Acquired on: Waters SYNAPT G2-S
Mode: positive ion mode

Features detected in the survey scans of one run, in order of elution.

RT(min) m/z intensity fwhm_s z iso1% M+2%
8.32 235.130 3.3e2 28 - - -
8.32 145.981 2.7e2 48 - - -
8.32 331.209 2.7e2 52 - - -
8.32 305.157 1.9e2 35 - - -
8.32 347.222 1.6e2 16 - - -
8.40 271.190 1.2e3 20 - - -
8.40 182.962 3.5e2 107 - - -
8.40 226.953 2.8e2 44 - - -
8.40 401.150 2.5e2 33 - - -
8.40 245.102 2.2e2 33 - - -
8.40 466.299 2.2e2 28 - - -
8.45 117.960 1.3e3 132 - - -
8.45 393.225 9.8e2 28 - - -
8.45 436.344 8.7e2 24 1 36 -
8.45 329.210 7.4e2 20 - - -
8.45 385.179 7.2e2 36 - - -
8.45 108.069 3.8e2 36 - - -
8.45 321.205 2.9e2 24 - - -
8.45 200.202 1.8e2 39 - - -
8.53 304.301 1.4e3 28 - - -
8.53 174.091 5.0e2 144 - - -
8.53 143.982 4.6e2 96 - - -
8.53 302.080 4.0e2 53 - - -
8.53 142.984 2.6e2 24 - - -
8.53 104.071 2.5e2 23 - - -
8.53 305.206 1.6e2 31 - - -
8.59 124.965 2.4e3 107 - - -
8.59 326.378 2.2e3 12 - - -
8.59 133.064 1.6e3 132 - - -
8.59 289.155 1.5e3 20 - - -
8.59 161.097 1.2e3 12 - - -
8.59 134.070 5.6e2 16 - - -
8.59 133.975 4.9e2 72 - - -
8.59 101.965 3.6e2 87 - - -
8.59 153.066 3.5e2 15 - - -
8.59 533.219 1.8e2 43 - - -
8.65 263.198 1.1e3 15 - - -
8.65 165.991 9.9e2 84 - - -
8.65 322.234 6.7e2 12 - - -
8.65 289.126 3.4e2 36 - - -
8.65 128.957 3.3e2 39 - - -
8.65 200.865 3.3e2 60 - - -
8.65 119.958 2.4e2 96 - - -
8.65 162.966 1.5e2 36 - - -
8.72 335.219 1.7e3 23 - - -
8.72 126.961 1.2e3 104 - - -
8.72 379.249 6.0e2 33 - - -
8.72 377.212 3.0e2 31 - - -
8.78 395.240 2.3e3 16 - - -
8.78 610.355 1.2e3 16 - - -
8.78 430.388 7.8e2 16 - - -
8.78 243.885 7.3e2 105 - - -
8.78 102.955 7.2e2 79 - - -
8.78 315.191 2.6e2 28 - - -
8.78 215.090 2.2e2 24 - - -
8.86 277.214 1.6e3 13 - - -
8.86 405.262 4.8e2 33 - - -
8.86 101.959 4.4e2 49 - - -
8.86 311.201 4.3e2 20 - - -
8.86 235.206 3.4e2 100 - - -
8.86 301.159 3.1e2 23 - - -
8.86 245.099 3.1e2 72 - - -
8.86 125.972 3.1e2 28 - - -
8.86 144.080 2.5e2 31 - - -
8.92 149.024 2.5e3 16 - - -
8.92 478.279 1.2e3 20 - - -
8.92 353.211 2.8e2 31 - - -
8.92 441.224 1.7e2 28 - - -
9.00 595.351 8.3e2 20 - - -
9.00 508.384 6.2e2 28 - - -
9.00 156.043 5.7e2 124 - - -
9.00 179.066 4.9e2 40 - - -
9.00 245.880 4.3e2 40 - - -
9.00 489.198 2.3e2 16 - - -
9.06 485.289 2.2e3 12 - - -
9.11 345.239 1.6e3 20 - - -
9.11 327.252 1.5e3 15 - - -
9.11 399.274 9.1e2 25 - - -
9.19 391.224 2.8e3 16 - - -
9.19 282.279 2.5e3 16 - - -
9.19 313.214 2.0e3 32 1 17 -
9.19 550.432 1.9e3 25 - - -
9.19 366.241 1.8e3 16 - - -
9.19 551.356 1.7e3 16 - - -
9.19 347.198 1.3e3 21 - - -
9.19 291.231 9.9e2 20 - - -
9.19 369.352 5.3e2 20 - - -
9.19 308.208 2.5e2 40 - - -
9.25 619.436 7.9e2 21 - - -
9.25 349.235 5.1e2 48 - - -
9.33 399.214 1.1e3 20 - - -
9.33 315.229 1.0e3 17 - - -
9.33 415.188 7.9e2 17 - - -
9.39 311.127 3.0e3 20 - - -
9.39 242.248 1.7e3 20 - - -
9.39 327.100 1.5e3 20 - - -
9.39 305.245 1.3e3 28 - - -
9.39 677.478 1.0e3 12 - - -
9.39 580.356 5.0e2 37 - - -
9.39 263.237 4.4e2 25 - - -
9.39 365.105 4.0e2 72 - - -
9.39 343.077 4.0e2 20 - - -
9.39 132.056 3.5e2 127 - - -
9.39 577.370 3.3e2 28 - - -
9.39 621.274 3.3e2 61 - - -
9.47 622.471 1.3e3 20 - - -
9.47 333.277 1.3e3 12 - - -
9.47 236.168 9.3e2 81 - - -
9.47 473.343 8.7e2 45 - - -
9.47 343.132 8.2e2 33 - - -
9.47 220.112 7.3e2 144 - - -
9.47 136.049 4.9e2 76 - - -
9.47 307.224 4.6e2 35 - - -
9.47 664.510 4.4e2 41 - - -
9.47 138.056 4.2e2 77 - - -
9.47 359.105 4.0e2 24 - - -
9.47 308.205 2.7e2 45 - - -
9.53 385.290 1.1e3 32 - - -
9.53 321.240 7.8e2 45 - - -
9.53 684.199 7.3e2 41 1 70 56
9.53 152.022 5.9e2 81 - - -
9.53 531.385 4.6e2 28 - - -
9.53 577.246 4.1e2 48 - - -
9.53 320.864 3.7e2 88 - - -
9.53 236.999 3.2e2 35 - - -
9.53 229.156 3.0e2 65 - - -
9.53 172.153 2.6e2 28 - - -
9.53 368.780 2.5e2 33 - - -
9.59 373.234 1.8e3 12 - - -
9.59 166.085 1.6e3 152 - - -
9.59 187.127 1.4e3 76 - - -
9.59 389.206 1.3e3 20 - - -
9.59 705.129 1.2e3 25 1 52 58
9.59 427.246 9.0e2 20 - - -
9.59 317.207 8.1e2 25 - - -
9.59 351.253 7.9e2 20 - - -
9.59 445.168 7.0e2 60 - - -
9.59 134.072 6.9e2 23 - - -
9.59 319.260 6.3e2 24 - - -
9.59 664.519 5.9e2 32 - - -
9.59 136.022 5.9e2 99 - - -
9.59 285.131 5.8e2 88 - - -
9.59 174.083 5.0e2 212 - - -
9.59 216.923 4.7e2 76 - - -
9.59 227.127 4.0e2 88 - - -
9.59 304.300 3.5e2 153 - - -
9.59 114.092 3.4e2 36 - - -
9.59 141.067 3.0e2 84 - - -
9.59 164.931 1.8e2 28 - - -
9.67 353.210 2.6e3 25 - - -
9.67 371.255 2.2e3 16 - - -
9.67 261.110 1.2e3 109 - - -
9.67 185.115 1.1e3 76 - - -
9.67 350.255 9.2e2 33 - - -
9.67 443.219 8.8e2 15 - - -
9.67 339.251 8.0e2 40 - - -
9.67 316.762 5.3e2 43 - - -
9.67 241.179 4.1e2 32 - - -
9.67 401.142 3.8e2 56 - - -
9.67 362.763 3.8e2 40 - - -
9.67 362.150 3.5e2 97 - - -
9.67 104.071 3.4e2 129 - - -
9.67 427.209 3.2e2 32 - - -
9.67 124.076 2.7e2 64 - - -
9.67 388.849 2.6e2 20 - - -
9.72 487.360 1.9e3 28 - - -
9.72 360.244 1.4e3 124 - - -
9.72 182.058 1.3e3 248 - - -
9.72 216.837 1.2e3 71 - - -
9.72 413.287 8.7e2 36 - - -
9.72 427.304 8.7e2 28 - - -
9.72 415.282 8.2e2 32 - - -
9.72 368.775 8.0e2 45 - - -
9.72 284.814 6.4e2 45 - - -
9.72 229.068 5.8e2 32 - - -
9.72 232.811 5.8e2 79 - - -
9.72 402.357 4.0e2 61 - - -
9.72 471.327 3.8e2 16 - - -
9.72 533.219 3.4e2 112 - - -
9.72 329.194 3.3e2 59 - - -
9.72 179.118 3.2e2 64 - - -
9.72 335.256 2.9e2 25 - - -
9.72 165.139 2.9e2 36 - - -
9.72 181.073 2.7e2 51 - - -
9.72 493.228 2.7e2 32 - - -
9.72 136.076 2.5e2 33 - - -
9.80 184.889 2.3e3 65 - - -
9.80 171.150 2.0e3 245 - - -
9.80 114.067 1.5e3 105 - - -
9.80 201.074 1.1e3 235 - - -
9.80 325.235 8.8e2 20 - - -
9.80 268.851 8.1e2 48 - - -
9.80 230.144 7.5e2 192 - - -
9.80 224.030 6.9e2 92 - - -
9.80 369.262 5.6e2 28 - - -
9.80 343.224 5.5e2 32 - - -
9.80 160.097 4.9e2 56 - - -
9.80 457.270 4.5e2 81 - - -
9.80 489.195 3.8e2 140 - - -
9.80 179.129 3.6e2 49 - - -
